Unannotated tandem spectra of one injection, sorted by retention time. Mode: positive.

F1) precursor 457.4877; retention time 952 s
209.0873:188 230.2092:181 233.0289:275 239.1703:199 261.0485:320 262.0253:220 265.1358:197 275.0338:249 303.2008:189 311.0961:337 316.1479:247 328.1349:279 329.1940:999 329.7363:397 330.2325:184 333.1434:207 335.0376:264 337.1020:193 339.1440:183 345.2243:411 379.7048:188 387.2408:204 390.7204:200 392.7579:187 399.2668:224 401.2608:304 407.7199:244 412.1401:207 413.1631:174 413.3837:272 417.0539:176 421.7129:200 428.7735:227 434.3259:179 436.2803:273 449.3905:287

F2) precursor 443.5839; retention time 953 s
125.1155:114 133.1672:127 216.9862:151 236.0221:161 239.1155:105 247.1044:106 255.0884:278 261.0870:999 262.0549:199 263.2826:145 287.1480:103 305.0851:102 307.1741:108 309.3687:108 311.3231:410 313.0606:212 314.1807:187 315.1713:204 319.3380:109 323.2703:158 325.2535:121 337.1056:417 339.3582:120 346.2094:120 374.0937:419 384.3220:105 385.1849:398 397.0680:167 398.2359:303 399.2872:388 406.1970:118 424.3402:162 425.1990:525 426.1987:242 427.1131:319 427.3328:187

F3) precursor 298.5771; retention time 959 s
147.9882:37 150.0530:182 169.0512:80 186.9906:319 197.1466:113 199.9273:199 209.1474:246 253.0248:261 253.1893:53 253.9594:106 255.1117:968 262.1779:427 268.2203:509 270.2920:999 275.1785:256 280.9593:380 281.2795:162 288.2330:164

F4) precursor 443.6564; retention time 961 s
199.1604:135 227.1797:101 229.0518:108 247.1999:303 254.1470:99 261.1102:999 275.2260:153 302.1479:150 306.8177:152 311.1581:209 315.1523:241 317.1810:153 319.0950:107 325.0811:109 329.1710:105 367.2960:133 374.0894:243 375.1134:115 383.3375:301 384.3765:116 385.3047:342 397.1945:164 399.1815:194 401.3684:119 403.0833:128 413.4556:113 415.2124:97 423.2647:156 424.3533:203 425.2769:396 425.6960:114 426.1549:141 426.3549:178 427.2459:678 429.0675:234 441.3882:272

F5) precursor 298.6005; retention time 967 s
142.1449:208 145.1132:116 149.9594:628 171.0217:327 180.0211:418 186.9913:211 212.1468:411 213.1457:175 226.8658:675 237.0532:587 240.1772:177 241.1430:61 252.8338:369 253.9479:42 257.0220:999 280.0529:392 285.0488:59

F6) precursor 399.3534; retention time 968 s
199.0583:661 215.1541:286 217.0836:804 235.2092:649 252.1227:296 262.1157:264 271.1849:819 281.2273:293 284.2010:279 296.0073:414 296.2703:320 299.1581:876 311.2022:535 313.2932:393 315.0875:395 315.9290:349 327.1976:622 328.2971:417 337.1609:380 338.2329:425 339.2549:390 341.1890:760 344.1655:334 353.3193:629 355.1837:471 370.2053:351 374.1235:354 375.1210:665 379.1589:999 379.3979:366 380.4565:381 381.4203:497 382.1084:421 382.3541:320 382.7730:267 383.1915:402

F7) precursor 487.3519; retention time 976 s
217.1866:80 228.9708:61 244.1102:96 265.2487:84 273.1652:90 287.1760:71 301.1188:104 305.1123:999 306.1620:127 315.0720:78 344.1269:64 345.2416:97 361.1689:66 389.1739:77 409.3049:88 426.4002:91 429.2622:259 430.2086:101 439.2334:90 441.0791:95 442.1357:167 443.2263:183 443.7365:61 444.2883:117 445.2565:322 446.2029:107 456.2093:64 457.3289:72 460.3324:69 467.2875:152 468.1494:111 469.1942:71 469.4469:124 470.1715:76 471.2796:141 485.4244:377

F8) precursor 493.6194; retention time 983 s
269.1259:142 381.2622:999 382.2235:205 447.1570:21

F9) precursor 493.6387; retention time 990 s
151.1468:34 168.0530:30 251.2460:28 265.2654:42 267.0611:27 269.1115:131 270.1137:34 331.1780:26 349.1830:33 361.3787:28 373.2719:27 381.2047:999 382.2353:235 385.0802:29 386.0219:33 405.1101:39 408.0983:31 419.2730:51 421.1515:24 435.1911:34 439.2939:32 440.0225:38 442.2591:27 446.3964:30 446.9562:27 447.2381:114 448.5005:31 449.1055:68 450.4310:80 457.7734:26 471.3033:28 471.8151:69 472.4052:61 472.8314:36 474.0947:28 475.2565:55

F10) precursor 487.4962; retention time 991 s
196.9904:110 199.1454:100 217.0954:133 233.1357:102 264.1326:169 265.1885:165 279.1788:113 305.1580:999 306.2067:118 325.3345:88 334.3344:105 344.7408:101 347.1532:114 389.1168:90 399.4592:92 415.0959:125 426.2712:109 427.3279:195 429.3340:475 430.3006:162 431.1776:167 432.0843:142 440.3625:126 441.2174:383 442.1960:188 443.1863:121 445.2480:480 457.8222:105 467.0981:91 468.3704:167 468.8981:100 469.2906:200 469.8366:95 471.2301:366 475.8227:89 485.3336:396

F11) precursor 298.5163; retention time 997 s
114.1134:137 139.0847:642 185.1370:22 198.0530:535 206.7714:258 211.8339:499 225.2717:517 225.8962:284 231.0847:762 242.1155:999 250.8661:506 252.0524:273 254.2407:266 265.2717:999 268.2408:203 268.9280:600 274.8655:512 278.1781:390 280.0855:917 282.2040:94 284.1739:133

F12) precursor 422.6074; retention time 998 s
134.1288:375 148.0896:120 149.1066:20 195.0785:51 296.2823:81 297.1979:34 321.1481:50 322.2068:82 323.1806:23 336.2482:999 337.2224:352 338.2598:89 350.2921:101 351.2522:67 364.2347:24 377.2441:34

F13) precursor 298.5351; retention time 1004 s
111.1366:999 127.9953:477 128.1521:219 139.0426:250 167.8652:247 197.1778:244 203.0207:129 238.2095:393 253.3028:644 256.3029:419 268.2604:25 270.1612:333 279.0220:536 280.1154:805 280.9915:428

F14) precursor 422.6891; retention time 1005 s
134.1129:184 148.1381:141 149.1281:25 162.2035:35 195.0689:21 296.1767:25 321.1011:29 322.2730:75 336.2772:999 337.2459:327 338.2816:66 350.2313:142 351.2726:81 352.2039:23

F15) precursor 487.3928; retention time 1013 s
182.0844:217 256.2480:103 264.1285:137 277.9926:127 302.0550:193 303.1523:199 305.1597:999 306.1004:314 312.2250:185 314.9317:99 315.2917:135 336.6712:138 343.1472:99 344.1241:223 345.2407:125 350.8350:150 385.3636:106 405.1419:139 407.0217:113 412.0833:160 426.3033:110 428.2229:158 429.2253:386 430.3126:255 434.1158:122 439.2096:227 441.2404:249 445.2641:630 447.2894:103 468.3888:206 469.3951:255 470.0869:124 470.3914:247 471.1135:449 471.3272:131 485.2578:320

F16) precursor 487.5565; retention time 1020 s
160.9567:87 175.1469:90 177.0854:186 255.1301:90 264.1579:134 265.2070:149 266.1606:93 303.1646:97 305.1083:999 306.0999:324 308.2092:102 319.1946:83 320.8073:89 337.7346:118 339.1186:131 357.7093:93 371.1621:93 399.3235:88 408.8656:84 426.3468:195 427.3589:124 429.2293:372 430.1818:133 439.4592:107 441.0931:161 441.3266:158 443.1690:110 444.2729:137 445.2309:516 446.2029:114 463.3983:94 467.4499:122 468.2144:98 469.2438:140 471.2348:344 485.3363:305

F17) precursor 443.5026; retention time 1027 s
185.1780:147 209.0849:206 229.1040:134 261.1155:999 262.0886:297 267.1375:171 271.2501:309 273.0842:172 275.0603:199 287.1867:180 309.3410:139 311.2792:402 315.1896:183 316.9714:197 318.2587:210 329.3691:176 331.1866:173 353.1542:257 363.2745:204 368.2234:161 371.2242:159 374.0872:250 379.3035:177 380.3351:360 383.2920:159 385.2468:397 387.1945:131 398.2244:225 399.2593:419 403.2671:181 415.1722:193 424.6780:140 425.2273:909 426.3128:141 427.2525:309 429.0138:173

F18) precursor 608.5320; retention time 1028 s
217.1126:81 241.1154:82 261.0842:82 267.0128:114 268.9597:312 283.2635:82 284.9694:101 290.1779:89 317.1696:118 355.0408:758 403.2621:83 406.1838:103 447.2021:163 450.1182:94 452.2717:110 463.3311:164 467.2328:185 468.3103:107 469.1952:87 477.4290:107 480.3151:163 496.7719:107 507.3546:92 509.3640:81 511.3918:97 540.6481:112 545.2972:260 549.2296:230 550.0031:84 551.2584:402 564.5048:150 576.6162:93 580.2831:999 581.3494:214 589.3025:198 591.6182:99

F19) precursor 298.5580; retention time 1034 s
111.9903:202 149.1469:196 153.0844:280 172.8653:176 176.9283:721 185.0514:134 186.0222:390 200.0476:387 237.9280:999 239.2401:178 252.7827:301 253.0740:103 255.8659:487 268.3300:59 270.1159:362 278.2418:185 279.1728:79 280.2104:436 282.0838:231

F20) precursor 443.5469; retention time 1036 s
129.0188:159 135.0219:121 177.1188:113 191.1044:111 220.8225:148 231.1217:196 240.2094:121 260.0867:148 261.1112:999 262.0458:112 285.0782:126 294.9016:108 306.8174:186 309.2377:237 316.1730:297 325.3581:133 328.1978:138 340.2477:120 357.2655:118 358.1948:189 371.1324:169 374.1070:358 383.2695:150 385.1974:229 386.1417:158 387.0880:201 399.1562:351 400.2223:277 403.0375:253 409.3312:189 424.4828:141 425.2080:437 426.3250:123 427.2906:128 428.9274:263 441.3316:284

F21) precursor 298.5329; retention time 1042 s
111.1331:628 133.1471:148 198.0531:252 199.1468:209 200.0208:310 212.9882:230 220.2091:482 224.1468:835 227.9589:201 237.0841:81 238.2717:182 242.1663:46 249.9283:822 251.1156:837 252.0217:999 254.1420:70 255.1297:560 268.2098:803 269.2095:362 270.0872:383 270.2834:127 278.2401:178 279.1329:229 280.1333:721 282.9594:357

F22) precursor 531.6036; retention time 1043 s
231.1640:114 273.1940:106 305.1575:143 319.2812:90 331.1456:109 341.1473:92 349.1425:999 350.1160:109 357.2728:91 411.2509:170 443.3024:115 455.2758:93 469.2422:106 473.3371:336 474.4726:88 483.3401:89 484.3311:103 485.0317:113 485.2411:79 487.2351:101 488.1336:82 488.3709:160 489.1866:262 490.2442:115 504.2404:73 512.1309:121 512.3634:79 513.1836:168 513.3718:155 513.7291:128 514.3719:115 515.3221:321 516.2380:145 516.4352:91 527.2508:72 529.3153:598

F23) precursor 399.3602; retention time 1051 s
133.1158:284 158.9874:264 199.0987:999 212.1782:533 217.1175:448 218.0325:674 240.1840:325 256.2513:469 279.0234:290 283.3010:368 286.1466:366 296.2081:619 299.0907:424 300.1363:510 313.2438:264 324.0078:309 339.0361:278 339.4200:578 343.1705:262 351.2109:306 351.7398:312 352.0306:334 352.7996:512 353.3263:818 355.9990:329 357.2656:405 366.3031:350 369.7752:454 374.3073:359 379.6525:507 380.2889:648 381.2291:552 382.3841:878 383.1416:388 387.1237:380 397.1058:257

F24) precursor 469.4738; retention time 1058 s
170.9748:166 199.0197:195 257.2007:189 265.3234:235 283.0517:226 299.2444:326 300.2122:421 327.1660:325 328.2219:435 328.6873:185 329.1520:187 335.1391:447 336.1301:199 337.1770:511 338.1260:176 339.1457:999 340.1452:172 341.1389:282 343.1741:197 385.1884:320 391.1348:260 398.1968:254 399.1879:255 405.2172:195 406.2968:303 419.2898:229 420.2359:252 421.1987:160 427.2874:168 428.2570:172 429.1481:219 433.7546:164 434.2819:200 441.3264:162 441.7694:189 449.1794:188

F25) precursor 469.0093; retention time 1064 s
184.9559:213 265.2325:207 283.1382:294 299.2300:234 300.2106:837 317.1689:209 327.1907:299 328.1994:359 328.6644:218 329.1883:309 331.2508:230 335.1348:424 337.1374:639 339.1350:999 341.1101:349 342.1969:236 378.1761:487 384.1714:192 385.2025:344 385.7094:231 391.7327:220 398.1924:207 405.2432:268 405.7155:209 406.3226:319 406.7473:238 412.2700:219 419.2247:230 419.7823:331 420.3092:300 426.1660:193 432.7529:237 434.1977:231 434.7040:214 441.2125:227 444.9816:207

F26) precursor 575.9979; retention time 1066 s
222.0475:240 237.2962:327 239.2161:494 251.2598:302 265.2484:999 292.9448:228 321.2532:268 326.2225:985 337.0795:245 392.0845:260 393.1393:392 405.3301:361 407.4603:259 439.2437:257 461.3831:328 480.0300:230 502.0486:228 517.1904:324 527.4288:310 528.4114:287 531.2596:683 533.3986:336 534.0365:287 534.8015:230 535.2805:431 536.1450:303 543.1006:433 551.3607:420 552.1126:251 552.9384:336 555.2532:303 555.9017:254 557.5161:470 559.2801:834 569.0226:297 574.3342:421

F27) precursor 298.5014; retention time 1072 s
150.0843:700 153.0998:542 242.1107:302 248.0234:867 252.0532:328 254.2308:563 255.0946:776 256.8658:541 268.0844:851 270.3356:474 273.7385:272 274.9000:472 275.2471:294 279.1183:999 280.0223:637 282.0219:786 283.1121:325 289.0218:283 295.3547:614 296.2145:296

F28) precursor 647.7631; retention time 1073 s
189.1007:27 199.0944:22 235.0271:81 236.0944:24 273.0284:26 291.0531:101 311.1443:27 329.1292:178 330.1649:41 335.1898:41 337.1636:44 347.0955:146 348.2186:23 367.1371:26 377.3086:37 385.2670:208 386.1543:60 423.2632:56 441.2744:999 442.2855:196 481.1295:59 535.2972:65 536.3085:22 565.3351:23 574.2932:24 591.3187:404 592.3040:142 593.2192:40 601.4419:38 616.1156:26 627.4233:37 628.1127:59 629.5052:32 630.1667:45 633.1522:29 633.6068:25

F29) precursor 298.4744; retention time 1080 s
111.1424:176 149.9801:282 179.9908:187 185.9683:321 186.9880:362 198.0681:176 234.8909:214 242.1352:285 250.8527:706 251.8036:179 253.1593:332 254.7719:234 255.7549:325 256.0402:339 256.8745:585 262.2130:205 273.8777:267 276.7734:575 277.0979:222 279.2088:999 280.3486:246 286.9594:225

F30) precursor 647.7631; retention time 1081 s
217.0812:34 235.0496:61 273.0646:29 291.0960:87 311.1428:33 329.1857:184 335.1191:90 337.1764:30 347.1389:275 348.1227:45 367.0741:59 377.2796:58 385.2033:383 386.1911:95 392.1740:33 403.2045:42 423.1852:50 441.2758:999 442.2923:195 443.3841:37 527.6495:32 535.2005:94 569.7840:29 591.2933:480 592.3545:154 593.2828:33 601.6123:43 605.1144:33 625.0372:38 625.7241:77 626.2145:36 627.3939:57 629.3716:57 631.2723:40 636.7103:34 638.7093:32

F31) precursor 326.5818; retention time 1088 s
111.1466:28 151.1468:37 184.0629:35 186.2044:999 187.1939:34 195.0844:43 241.0793:36 243.9143:117 244.8824:190 246.9659:76 249.2092:44 278.7126:49 280.1209:41 305.8359:41 307.8426:28 308.1508:63 315.1360:30 323.7940:45 324.9849:66

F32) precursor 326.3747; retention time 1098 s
158.0699:83 182.1430:104 186.2179:999 241.2800:68 244.1183:111 244.8571:291 246.7295:73 279.9856:94 283.3033:92 285.1049:69 289.0941:210 290.8793:102 295.0530:67 296.7403:69 298.7133:100 302.6902:166 303.0055:120 303.7343:175 305.8969:74 306.7591:120 308.0632:202 308.7108:114 322.1481:70 323.1781:158 324.3631:75

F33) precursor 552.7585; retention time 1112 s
359.9421:149 361.8807:999 362.8784:119 453.1690:34 455.1853:86 471.7217:95 472.3169:53 473.3051:71 474.1497:58 474.5234:49 475.1069:59 475.5071:41 477.8941:37 489.2718:44 489.8657:42 490.7478:108 491.1878:170 491.4837:99 491.7670:122 492.2434:238 492.4741:105 492.6878:77 492.9814:71 493.4092:84 493.9368:56 494.1200:60 494.8956:49 495.3033:56 495.7764:34 496.2146:50 507.2115:34 521.4248:44 522.7673:91 523.2314:110 523.7523:101 550.6682:72

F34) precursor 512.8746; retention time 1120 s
432.9487:354 434.2005:515 471.6955:441 483.8258:336 484.8169:322 485.1165:358 486.2173:979 486.5778:446 487.4760:554 489.6505:307 490.4114:307 490.6590:380 491.0237:639 491.2322:376 491.4459:348 491.8372:684 492.1151:852 492.5590:999 492.9668:846 494.1935:348 494.8874:781 495.2178:418 495.4695:333 496.5451:442 497.5895:327 500.5779:398 503.2139:338 503.5004:434 503.8623:472 504.0760:353 504.3753:350 504.9088:683 505.2349:864 506.1560:434 507.0714:317 509.8971:554

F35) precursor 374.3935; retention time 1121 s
274.0580:913 275.0355:145 275.1812:21 297.2266:22 318.0472:999 319.0426:169

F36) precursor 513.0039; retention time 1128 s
453.1432:380 455.1633:446 463.0890:326 473.0753:439 473.4507:463 473.8713:501 475.6774:391 484.7196:779 485.5452:815 485.7438:348 486.2186:611 486.8837:651 487.2210:317 487.4512:320 487.9295:364 491.0593:900 491.5067:925 491.7655:524 492.2274:937 492.5579:566 492.9494:518 493.4969:340 493.8789:430 494.6667:999 496.3362:392 501.0990:318 504.0903:654 504.4288:361 504.7190:923 505.0728:610 505.8941:490 506.3352:405 506.9118:489 507.9930:388 508.6587:427 510.7679:499

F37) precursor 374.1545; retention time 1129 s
274.0707:999 275.1030:146 318.0183:973 319.0169:142 355.1146:28

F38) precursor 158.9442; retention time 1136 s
105.9594:135 113.0433:264 141.9938:426 149.9462:999

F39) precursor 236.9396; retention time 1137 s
118.0531:999 150.0349:52 152.0577:92 176.0001:41 177.0466:73 177.9085:37 195.0225:174 207.0519:29 208.9325:20 211.9732:23 213.9291:48 216.9144:203 217.9427:148 219.0441:38 233.7550:23 234.9411:38

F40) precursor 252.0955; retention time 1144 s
116.1035:108 139.1124:60 144.0214:62 160.0108:140 164.2088:44 177.9922:342 190.9951:53 191.1519:21 192.0451:999 193.1466:26 205.0661:54 206.0847:404 210.0532:65 222.1471:21 224.1155:151 227.2711:58 232.2080:31 233.0221:40 233.2159:41 234.9173:37

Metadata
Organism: Fungi
Instrument: amaZon X
Preparation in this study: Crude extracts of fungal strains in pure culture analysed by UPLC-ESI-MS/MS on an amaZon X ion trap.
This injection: material: crude extract of pure fungal culture; setting: root endosphere isolate; method: UPLC-ESI-MS/MS, amaZon X
Project: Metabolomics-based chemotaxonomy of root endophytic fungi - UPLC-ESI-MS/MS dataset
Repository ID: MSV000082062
